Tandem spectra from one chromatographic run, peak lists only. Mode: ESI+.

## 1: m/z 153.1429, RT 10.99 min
1. 68.051 / 12.1
2. 69.068 / 26.8
3. 81.043 / 15.7
4. 84.066 / 12.2
5. 96.081 / 100.0
6. 97.082 / 20.3
7. 98.082 / 38.6
8. 111.090 / 72.1
9. 112.095 / 16.5
10. 116.058 / 13.4
11. 123.089 / 11.9
12. 125.107 / 66.0

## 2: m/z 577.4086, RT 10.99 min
1. 224.988 / 84.0
2. 225.989 / 25.2
3. 238.967 / 28.6
4. 239.002 / 83.1
5. 240.982 / 63.0
6. 254.996 / 54.5
7. 256.981 / 44.4
8. 270.994 / 26.0
9. 309.081 / 100.0
10. 310.079 / 26.9
11. 323.098 / 39.1
12. 325.077 / 81.6
13. 326.075 / 24.9
14. 327.090 / 35.4
15. 339.089 / 34.1
16. 341.102 / 30.5
17. 393.173 / 63.2
18. 409.170 / 49.0

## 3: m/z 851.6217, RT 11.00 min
1. 223.063 / 34.1
2. 239.090 / 20.3
3. 297.079 / 29.6
4. 299.064 / 20.3
5. 359.024 / 47.2
6. 371.095 / 56.9
7. 372.105 / 32.1
8. 847.565 / 21.7
9. 848.570 / 63.4
10. 849.314 / 24.1
11. 849.580 / 100.0

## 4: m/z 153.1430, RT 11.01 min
1. 56.050 / 11.6
2. 69.068 / 13.8
3. 80.053 / 13.4
4. 81.055 / 11.6
5. 83.060 / 19.3
6. 96.079 / 79.8
7. 97.079 / 30.5
8. 98.084 / 54.4
9. 109.076 / 30.1
10. 111.091 / 100.0
11. 123.092 / 22.8
12. 125.110 / 30.3
13. 126.107 / 19.8
14. 137.105 / 28.5

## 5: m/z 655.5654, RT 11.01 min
1. 109.101 / 22.0
2. 137.008 / 94.3
3. 139.005 / 22.3
4. 153.003 / 100.0
5. 155.018 / 29.1
6. 171.014 / 59.9
7. 323.237 / 22.7
8. 325.255 / 62.5
9. 389.288 / 30.3
10. 407.297 / 97.8
11. 408.301 / 53.7
12. 409.296 / 25.4
13. 635.518 / 29.8
14. 636.521 / 21.1
15. 637.532 / 97.1
16. 638.533 / 53.4
17. 639.535 / 42.0
18. 653.435 / 23.9

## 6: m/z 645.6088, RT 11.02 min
1. 137.006 / 15.9
2. 153.002 / 11.6
3. 164.986 / 12.7
4. 178.999 / 30.3
5. 180.001 / 13.9
6. 180.990 / 11.8
7. 194.995 / 36.9
8. 197.015 / 19.9
9. 210.993 / 16.4
10. 213.007 / 21.0
11. 229.001 / 15.1
12. 249.080 / 22.9
13. 263.092 / 14.0
14. 267.087 / 18.2
15. 281.104 / 31.0
16. 601.480 / 100.0
17. 602.483 / 84.7
18. 603.481 / 30.5

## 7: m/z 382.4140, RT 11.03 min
1. 71.086 / 8.0
2. 74.060 / 100.0
3. 75.063 / 4.7
4. 85.101 / 7.1
5. 340.391 / 44.9
6. 341.396 / 9.9

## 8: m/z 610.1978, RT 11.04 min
1. 73.047 / 22.1
2. 179.001 / 62.8
3. 194.996 / 32.4
4. 197.012 / 19.6
5. 213.006 / 19.3
6. 221.084 / 31.9
7. 229.000 / 25.5
8. 239.095 / 32.3
9. 263.093 / 29.5
10. 266.996 / 31.3
11. 281.049 / 25.8
12. 281.105 / 17.0
13. 285.009 / 19.8
14. 299.061 / 21.9
15. 355.066 / 100.0
16. 356.069 / 28.1
17. 357.064 / 26.9
18. 382.399 / 22.9

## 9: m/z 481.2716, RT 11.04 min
1. 123.040 / 30.5
2. 225.035 / 27.2
3. 237.109 / 41.8
4. 267.084 / 24.3
5. 293.138 / 31.8
6. 382.406 / 100.0
7. 383.409 / 42.2
8. 479.243 / 52.7

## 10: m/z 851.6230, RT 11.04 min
1. 282.094 / 17.5
2. 355.073 / 19.9
3. 429.095 / 19.0
4. 481.251 / 19.6
5. 847.417 / 20.5
6. 847.584 / 29.4
7. 848.560 / 16.9
8. 849.572 / 100.0

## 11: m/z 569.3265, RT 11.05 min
1. 179.000 / 38.5
2. 197.011 / 35.9
3. 237.109 / 39.0
4. 282.283 / 100.0
5. 300.301 / 33.3
6. 310.298 / 41.0
7. 382.404 / 40.5
8. 567.293 / 60.0

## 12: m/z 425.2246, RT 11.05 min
1. 74.060 / 9.3
2. 223.091 / 5.4
3. 237.109 / 6.4
4. 295.147 / 6.4
5. 382.400 / 100.0
6. 383.404 / 39.7
7. 423.218 / 4.4

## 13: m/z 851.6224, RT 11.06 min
1. 297.081 / 25.8
2. 373.078 / 28.2
3. 847.574 / 41.1
4. 848.307 / 33.5
5. 848.553 / 38.7
6. 849.583 / 100.0

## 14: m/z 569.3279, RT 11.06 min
1. 178.998 / 38.8
2. 193.013 / 20.3
3. 194.996 / 31.0
4. 197.007 / 22.4
5. 282.280 / 67.2
6. 283.277 / 38.8
7. 310.317 / 33.1
8. 311.143 / 20.6
9. 311.307 / 100.0
10. 567.275 / 33.8

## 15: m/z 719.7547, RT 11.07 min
1. 281.104 / 2.5
2. 382.403 / 100.0
3. 383.403 / 31.5
4. 384.296 / 3.0
5. 384.404 / 4.6
6. 385.260 / 3.5
7. 386.309 / 2.9
8. 442.215 / 2.6
9. 509.337 / 2.7
10. 701.465 / 3.0

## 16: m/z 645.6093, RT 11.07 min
1. 98.984 / 11.4
2. 164.983 / 7.2
3. 179.001 / 44.8
4. 180.000 / 8.7
5. 180.980 / 14.9
6. 194.994 / 38.5
7. 197.009 / 17.8
8. 210.991 / 11.9
9. 213.007 / 10.9
10. 228.997 / 7.2
11. 249.075 / 11.9
12. 263.094 / 15.6
13. 267.090 / 7.8
14. 281.104 / 23.9
15. 601.479 / 100.0
16. 602.478 / 76.4
17. 603.483 / 37.1
18. 642.554 / 7.4

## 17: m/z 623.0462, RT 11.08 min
1. 121.012 / 10.0
2. 171.016 / 5.4
3. 292.918 / 7.0
4. 331.951 / 14.0
5. 349.956 / 6.5
6. 351.955 / 5.8
7. 393.964 / 21.2
8. 413.974 / 9.9
9. 415.973 / 14.4
10. 455.983 / 22.7
11. 457.987 / 8.8
12. 475.995 / 19.3
13. 477.982 / 41.6
14. 540.000 / 100.0
15. 541.008 / 17.8
16. 558.012 / 28.9
17. 559.015 / 6.5
18. 621.420 / 6.8

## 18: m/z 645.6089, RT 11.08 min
1. 85.100 / 9.6
2. 98.984 / 24.2
3. 164.989 / 12.0
4. 179.002 / 35.8
5. 180.978 / 11.4
6. 194.993 / 23.9
7. 197.012 / 10.0
8. 210.989 / 19.4
9. 229.002 / 10.4
10. 249.074 / 10.5
11. 267.078 / 8.7
12. 281.102 / 20.1
13. 435.277 / 9.6
14. 601.479 / 100.0
15. 602.484 / 55.6
16. 603.483 / 33.2
17. 604.478 / 13.1
18. 643.457 / 8.3

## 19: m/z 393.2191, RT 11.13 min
1. 391.195 / 100.0

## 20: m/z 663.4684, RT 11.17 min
1. 137.008 / 4.2
2. 179.000 / 7.7
3. 194.992 / 4.7
4. 197.014 / 3.8
5. 210.989 / 3.3
6. 263.093 / 8.2
7. 439.201 / 26.5
8. 440.195 / 6.1
9. 495.264 / 100.0
10. 496.264 / 33.5
11. 497.276 / 5.8
12. 551.323 / 66.6
13. 552.324 / 27.1
14. 601.476 / 9.2
15. 602.485 / 4.5
16. 607.389 / 31.7
17. 608.388 / 21.5
18. 660.374 / 3.4

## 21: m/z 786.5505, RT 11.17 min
1. 122.095 / 5.3
2. 124.086 / 100.0
3. 194.997 / 8.2
4. 270.989 / 5.2
5. 281.106 / 4.4
6. 425.197 / 6.3
7. 449.289 / 5.0
8. 495.266 / 9.6
9. 509.289 / 8.1
10. 510.297 / 5.1
11. 551.324 / 25.8
12. 552.323 / 7.2
13. 607.384 / 36.4
14. 608.394 / 14.7
15. 663.444 / 33.5
16. 664.452 / 17.3
17. 782.529 / 9.0
18. 782.628 / 4.7

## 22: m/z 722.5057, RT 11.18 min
1. 207.031 / 4.4
2. 225.042 / 7.4
3. 461.325 / 11.7
4. 495.259 / 35.1
5. 496.270 / 16.5
6. 551.327 / 51.3
7. 552.329 / 26.0
8. 607.386 / 100.0
9. 608.386 / 46.4
10. 609.393 / 6.4
11. 663.448 / 66.1
12. 664.451 / 28.4
13. 665.451 / 11.5
14. 685.432 / 44.3
15. 686.430 / 15.2
16. 719.375 / 4.6
17. 719.449 / 9.7
18. 719.549 / 4.6

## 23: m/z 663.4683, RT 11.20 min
1. 383.139 / 4.2
2. 439.200 / 28.2
3. 440.203 / 5.8
4. 495.262 / 100.0
5. 496.264 / 33.7
6. 497.266 / 6.6
7. 551.323 / 71.9
8. 552.327 / 31.0
9. 553.330 / 7.3
10. 607.385 / 34.3
11. 608.389 / 16.5
12. 609.393 / 3.7

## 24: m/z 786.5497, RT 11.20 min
1. 122.096 / 13.5
2. 124.086 / 100.0
3. 125.089 / 8.0
4. 495.263 / 10.5
5. 496.268 / 2.6
6. 551.324 / 26.9
7. 552.326 / 10.0
8. 607.385 / 39.1
9. 608.389 / 18.3
10. 609.392 / 5.0
11. 663.446 / 36.4
12. 664.451 / 16.6
13. 665.454 / 3.2

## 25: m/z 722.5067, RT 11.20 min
1. 439.199 / 5.3
2. 495.262 / 50.8
3. 496.266 / 16.7
4. 497.268 / 2.8
5. 551.322 / 93.8
6. 552.327 / 36.5
7. 553.325 / 7.6
8. 607.385 / 100.0
9. 608.391 / 38.8
10. 609.387 / 10.5
11. 663.447 / 76.7
12. 664.448 / 33.2
13. 665.453 / 6.5
14. 685.430 / 49.6
15. 686.431 / 14.7
16. 719.446 / 2.0

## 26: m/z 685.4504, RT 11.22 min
1. 139.004 / 39.8
2. 171.013 / 64.2
3. 179.001 / 47.1
4. 223.078 / 33.9
5. 281.103 / 67.9
6. 355.070 / 46.6
7. 355.114 / 44.8
8. 359.021 / 56.1
9. 360.032 / 33.0
10. 379.322 / 37.1
11. 400.987 / 35.8
12. 407.299 / 100.0
13. 665.538 / 35.3
14. 667.498 / 71.1
15. 682.578 / 49.3
16. 683.432 / 51.2
17. 683.489 / 46.2
18. 683.610 / 38.9

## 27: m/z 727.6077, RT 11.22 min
1. 225.039 / 2.7
2. 461.327 / 4.6
3. 495.268 / 2.1
4. 496.261 / 9.1
5. 497.264 / 3.9
6. 552.329 / 9.2
7. 553.330 / 8.4
8. 608.387 / 8.3
9. 609.391 / 8.4
10. 664.453 / 4.8
11. 665.447 / 10.3
12. 685.428 / 100.0
13. 686.432 / 48.9
14. 687.428 / 12.2
15. 688.436 / 2.2
16. 703.426 / 2.5
17. 709.576 / 3.2
18. 724.578 / 3.0

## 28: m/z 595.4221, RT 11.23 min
1. 179.001 / 32.9
2. 194.995 / 21.8
3. 197.007 / 10.3
4. 198.989 / 10.1
5. 210.991 / 10.3
6. 213.005 / 14.4
7. 229.001 / 15.4
8. 238.970 / 8.7
9. 249.078 / 14.9
10. 263.094 / 14.9
11. 267.088 / 13.6
12. 268.088 / 9.2
13. 281.105 / 16.1
14. 310.313 / 8.3
15. 325.075 / 8.9
16. 433.294 / 100.0
17. 434.296 / 45.8
18. 435.294 / 20.4

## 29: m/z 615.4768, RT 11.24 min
1. 179.000 / 100.0
2. 179.999 / 18.6
3. 180.996 / 8.6
4. 194.995 / 63.0
5. 195.997 / 11.4
6. 197.010 / 39.2
7. 210.989 / 32.9
8. 213.005 / 36.6
9. 214.010 / 7.0
10. 214.985 / 5.7
11. 229.000 / 36.7
12. 263.094 / 39.3
13. 265.086 / 6.0
14. 279.089 / 9.8
15. 281.104 / 29.9
16. 297.102 / 7.7
17. 613.333 / 22.1
18. 613.446 / 9.0

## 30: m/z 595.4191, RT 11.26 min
1. 164.983 / 10.3
2. 178.999 / 35.1
3. 194.997 / 20.3
4. 197.010 / 13.6
5. 210.993 / 11.9
6. 213.003 / 14.5
7. 214.985 / 8.0
8. 228.999 / 15.1
9. 239.002 / 8.4
10. 249.077 / 12.6
11. 265.076 / 12.6
12. 267.087 / 11.0
13. 283.080 / 8.7
14. 310.308 / 11.9
15. 351.185 / 8.8
16. 433.296 / 100.0
17. 434.300 / 41.0
18. 435.298 / 15.2

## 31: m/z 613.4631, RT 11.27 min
1. 179.001 / 100.0
2. 180.000 / 8.6
3. 180.979 / 8.1
4. 180.996 / 9.0
5. 194.995 / 82.4
6. 195.994 / 14.2
7. 197.010 / 39.0
8. 198.991 / 8.0
9. 210.990 / 22.2
10. 211.992 / 8.3
11. 213.006 / 40.4
12. 214.005 / 9.3
13. 229.001 / 52.7
14. 230.000 / 9.4
15. 263.095 / 36.9
16. 279.087 / 7.8
17. 281.104 / 36.0
18. 297.098 / 8.1

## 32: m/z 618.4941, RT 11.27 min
1. 179.000 / 100.0
2. 179.999 / 14.5
3. 180.999 / 15.3
4. 194.995 / 64.6
5. 197.009 / 43.5
6. 198.009 / 13.1
7. 210.989 / 25.0
8. 213.006 / 32.8
9. 229.002 / 29.9
10. 230.997 / 12.7
11. 263.092 / 35.5
12. 264.094 / 12.6
13. 281.104 / 43.5
14. 282.105 / 10.0
15. 477.986 / 15.6
16. 540.002 / 52.0
17. 558.015 / 17.6
18. 616.452 / 12.3

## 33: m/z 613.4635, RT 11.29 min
1. 179.000 / 100.0
2. 179.998 / 12.8
3. 194.995 / 52.3
4. 195.995 / 6.4
5. 197.009 / 41.1
6. 210.990 / 28.9
7. 211.990 / 6.8
8. 213.006 / 39.4
9. 214.004 / 8.0
10. 229.000 / 40.5
11. 247.013 / 5.6
12. 263.093 / 38.0
13. 264.095 / 7.6
14. 279.089 / 9.8
15. 281.103 / 29.5
16. 283.100 / 6.5
17. 297.098 / 11.7
18. 611.300 / 6.0

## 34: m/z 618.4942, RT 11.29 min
1. 179.000 / 100.0
2. 180.002 / 24.2
3. 180.998 / 15.8
4. 194.996 / 62.5
5. 197.010 / 34.2
6. 198.008 / 14.4
7. 199.004 / 12.4
8. 210.989 / 16.8
9. 213.004 / 44.4
10. 214.997 / 16.3
11. 229.001 / 35.1
12. 230.999 / 12.2
13. 263.094 / 26.0
14. 281.104 / 37.0
15. 297.099 / 12.2
16. 477.991 / 14.1
17. 540.001 / 56.2
18. 558.010 / 32.1

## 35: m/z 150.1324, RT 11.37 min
1. 69.068 / 22.0
2. 79.055 / 30.3
3. 96.080 / 100.0
4. 98.083 / 61.9
5. 106.064 / 15.9
6. 111.092 / 94.4
7. 112.099 / 20.5
8. 120.082 / 16.7
9. 125.105 / 38.1
10. 133.074 / 16.2
11. 137.106 / 15.7

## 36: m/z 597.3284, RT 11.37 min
1. 164.985 / 27.6
2. 179.000 / 100.0
3. 180.979 / 26.7
4. 194.994 / 64.7
5. 196.975 / 11.3
6. 197.010 / 40.5
7. 198.989 / 9.1
8. 210.990 / 16.6
9. 213.005 / 29.3
10. 214.985 / 10.0
11. 229.000 / 28.1
12. 249.077 / 19.5
13. 263.094 / 12.8
14. 265.074 / 7.7
15. 267.088 / 23.2
16. 281.105 / 18.5
17. 283.083 / 9.4
18. 435.275 / 6.5

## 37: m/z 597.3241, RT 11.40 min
1. 164.984 / 29.8
2. 179.000 / 100.0
3. 180.980 / 36.0
4. 194.995 / 57.9
5. 196.973 / 12.7
6. 197.010 / 40.3
7. 198.990 / 17.6
8. 210.990 / 24.8
9. 213.005 / 31.1
10. 214.984 / 12.7
11. 229.000 / 37.4
12. 249.078 / 23.3
13. 263.094 / 14.1
14. 265.072 / 7.7
15. 267.088 / 21.9
16. 281.102 / 18.7
17. 283.083 / 10.9
18. 435.279 / 7.5

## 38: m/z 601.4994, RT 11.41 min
1. 164.985 / 38.3
2. 165.984 / 6.1
3. 179.000 / 100.0
4. 180.000 / 21.1
5. 180.980 / 29.9
6. 194.995 / 65.1
7. 195.995 / 12.1
8. 196.975 / 11.5
9. 197.010 / 35.3
10. 198.991 / 13.6
11. 210.990 / 20.2
12. 213.005 / 33.6
13. 214.985 / 16.4
14. 229.001 / 27.7
15. 249.078 / 21.2
16. 263.094 / 10.0
17. 267.088 / 15.8
18. 281.104 / 15.1

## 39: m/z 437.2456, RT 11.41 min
1. 123.039 / 58.0
2. 179.999 / 96.9
3. 180.999 / 50.4
4. 194.060 / 50.4
5. 199.006 / 78.7
6. 213.002 / 70.2
7. 285.098 / 49.6
8. 435.214 / 100.0

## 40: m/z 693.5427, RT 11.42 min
1. 179.072 / 10.5
2. 179.188 / 10.7
3. 443.253 / 11.9
4. 507.244 / 10.0
5. 691.505 / 100.0

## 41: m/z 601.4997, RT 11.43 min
1. 164.985 / 39.8
2. 179.000 / 100.0
3. 180.000 / 18.0
4. 180.980 / 31.5
5. 194.995 / 65.4
6. 195.996 / 14.1
7. 196.974 / 11.7
8. 197.010 / 38.9
9. 198.011 / 7.6
10. 198.990 / 12.8
11. 210.990 / 21.4
12. 213.005 / 30.4
13. 214.985 / 15.2
14. 229.001 / 26.5
15. 249.078 / 20.0
16. 263.094 / 10.6
17. 267.087 / 17.3
18. 281.103 / 12.3

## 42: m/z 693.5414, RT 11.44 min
1. 137.005 / 13.1
2. 181.087 / 15.4
3. 270.995 / 14.5
4. 409.129 / 16.7
5. 689.533 / 16.1
6. 691.336 / 13.3
7. 691.496 / 100.0

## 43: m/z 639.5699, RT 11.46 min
1. 137.010 / 25.4
2. 153.001 / 49.8
3. 179.000 / 26.8
4. 194.994 / 21.5
5. 197.010 / 21.8
6. 213.001 / 14.2
7. 214.983 / 15.0
8. 229.000 / 9.7
9. 263.092 / 10.3
10. 267.088 / 8.0
11. 281.104 / 16.8
12. 389.287 / 10.8
13. 391.304 / 11.5
14. 407.299 / 20.7
15. 408.295 / 9.4
16. 601.480 / 100.0
17. 602.489 / 26.2
18. 603.485 / 8.4

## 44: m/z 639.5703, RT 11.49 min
1. 137.008 / 29.2
2. 153.006 / 14.6
3. 164.984 / 7.1
4. 171.015 / 16.6
5. 178.999 / 22.1
6. 194.994 / 19.5
7. 197.011 / 9.6
8. 210.986 / 7.4
9. 249.079 / 22.3
10. 281.101 / 13.7
11. 282.107 / 8.3
12. 389.287 / 8.9
13. 391.307 / 15.0
14. 407.292 / 16.7
15. 408.293 / 12.3
16. 427.198 / 6.8
17. 601.478 / 100.0
18. 602.480 / 39.5

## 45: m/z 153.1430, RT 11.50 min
1. 68.049 / 9.9
2. 69.069 / 25.7
3. 80.048 / 12.0
4. 83.060 / 10.5
5. 96.080 / 100.0
6. 97.074 / 14.5
7. 98.084 / 77.2
8. 109.076 / 12.6
9. 111.091 / 96.4
10. 112.099 / 30.6
11. 116.057 / 11.0
12. 123.092 / 23.8
13. 124.099 / 12.8
14. 125.106 / 62.2
15. 137.107 / 43.8
16. 138.117 / 9.4

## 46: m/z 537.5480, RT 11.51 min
1. 123.042 / 2.6
2. 179.001 / 2.9
3. 179.994 / 2.3
4. 237.113 / 2.1
5. 249.104 / 2.1
6. 263.119 / 2.7
7. 281.292 / 7.4
8. 282.277 / 100.0
9. 283.281 / 23.6
10. 285.006 / 2.9
11. 295.153 / 2.7
12. 299.301 / 16.8
13. 300.300 / 3.6

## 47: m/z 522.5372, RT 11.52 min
1. 123.042 / 15.4
2. 149.052 / 10.1
3. 171.014 / 9.6
4. 177.085 / 12.8
5. 271.127 / 10.9
6. 342.030 / 10.4
7. 480.510 / 100.0
8. 481.513 / 24.2
9. 507.417 / 49.6
10. 508.418 / 39.6

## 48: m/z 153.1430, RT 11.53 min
1. 69.071 / 31.0
2. 79.054 / 9.8
3. 81.059 / 14.6
4. 82.065 / 10.2
5. 96.081 / 98.1
6. 97.076 / 23.1
7. 98.083 / 56.5
8. 109.079 / 10.4
9. 111.091 / 100.0
10. 112.091 / 17.0
11. 123.089 / 17.7
12. 124.100 / 12.0
13. 125.105 / 34.3
14. 137.107 / 27.7
15. 138.114 / 9.9

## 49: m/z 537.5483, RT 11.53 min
1. 237.111 / 2.8
2. 281.291 / 17.4
3. 282.277 / 100.0
4. 283.282 / 17.5
5. 284.284 / 3.4
6. 299.304 / 21.1
7. 300.306 / 3.8
8. 535.314 / 2.3

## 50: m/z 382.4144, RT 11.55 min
1. 74.061 / 100.0
2. 323.146 / 16.1

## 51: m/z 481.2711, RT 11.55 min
1. 191.064 / 19.2
2. 223.093 / 33.2
3. 295.145 / 19.2
4. 349.158 / 28.7
5. 479.189 / 39.8
6. 479.242 / 100.0

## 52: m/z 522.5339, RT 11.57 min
1. 99.081 / 35.1
2. 121.014 / 36.8
3. 137.008 / 39.8
4. 226.043 / 43.3
5. 237.106 / 49.1
6. 271.124 / 70.7
7. 281.048 / 66.1
8. 349.162 / 45.0
9. 464.521 / 42.7
10. 480.511 / 63.1
11. 481.510 / 35.7
12. 506.516 / 48.5
13. 507.413 / 100.0
14. 508.417 / 36.2

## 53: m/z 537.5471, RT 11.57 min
1. 281.293 / 15.6
2. 282.277 / 100.0
3. 283.280 / 21.4
4. 299.304 / 16.7
5. 300.311 / 3.4

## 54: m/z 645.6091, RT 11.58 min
1. 98.983 / 29.4
2. 164.984 / 9.8
3. 178.999 / 28.7
4. 194.992 / 14.5
5. 196.990 / 11.8
6. 197.008 / 13.7
7. 210.991 / 12.7
8. 213.006 / 10.3
9. 229.000 / 13.7
10. 265.077 / 6.8
11. 267.086 / 10.7
12. 281.101 / 14.7
13. 391.299 / 7.5
14. 435.269 / 7.2
15. 601.478 / 100.0
16. 602.482 / 50.7
17. 603.482 / 31.6
18. 604.484 / 9.5

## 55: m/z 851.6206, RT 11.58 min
1. 371.104 / 32.9
2. 848.574 / 19.8
3. 849.584 / 100.0

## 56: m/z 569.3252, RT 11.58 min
1. 209.078 / 66.7
2. 237.107 / 55.4
3. 249.143 / 37.7
4. 283.281 / 48.4
5. 292.292 / 42.1
6. 293.295 / 56.6
7. 310.304 / 67.3
8. 531.390 / 64.1
9. 567.261 / 100.0

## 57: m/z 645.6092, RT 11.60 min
1. 98.984 / 40.8
2. 121.012 / 14.0
3. 179.000 / 42.5
4. 180.001 / 12.6
5. 180.981 / 17.7
6. 194.996 / 33.3
7. 197.009 / 22.3
8. 210.989 / 15.1
9. 213.006 / 17.9
10. 249.078 / 10.8
11. 263.094 / 14.1
12. 268.094 / 9.1
13. 281.103 / 17.3
14. 282.109 / 11.0
15. 601.477 / 100.0
16. 602.481 / 70.0
17. 603.480 / 26.7
18. 604.475 / 9.9

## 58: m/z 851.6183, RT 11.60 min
1. 281.051 / 19.6
2. 355.062 / 42.7
3. 371.092 / 39.3
4. 429.084 / 23.4
5. 847.433 / 22.7
6. 847.570 / 24.0
7. 848.561 / 22.4
8. 849.590 / 100.0

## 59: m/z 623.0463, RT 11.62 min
1. 121.012 / 6.9
2. 290.923 / 6.8
3. 331.946 / 8.2
4. 333.947 / 11.5
5. 353.956 / 6.6
6. 393.973 / 24.5
7. 413.978 / 9.0
8. 415.965 / 11.1
9. 455.982 / 14.8
10. 457.985 / 5.7
11. 475.984 / 17.4
12. 477.984 / 40.7
13. 478.980 / 11.9
14. 540.000 / 100.0
15. 541.006 / 12.6
16. 558.008 / 42.6
17. 559.011 / 5.8
18. 621.403 / 5.8

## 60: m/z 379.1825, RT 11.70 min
1. 74.061 / 32.6
2. 340.390 / 72.2
3. 377.173 / 100.0

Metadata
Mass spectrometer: maXis
Run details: run type: blank
Project: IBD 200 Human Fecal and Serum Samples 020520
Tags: human, fecal, IBD
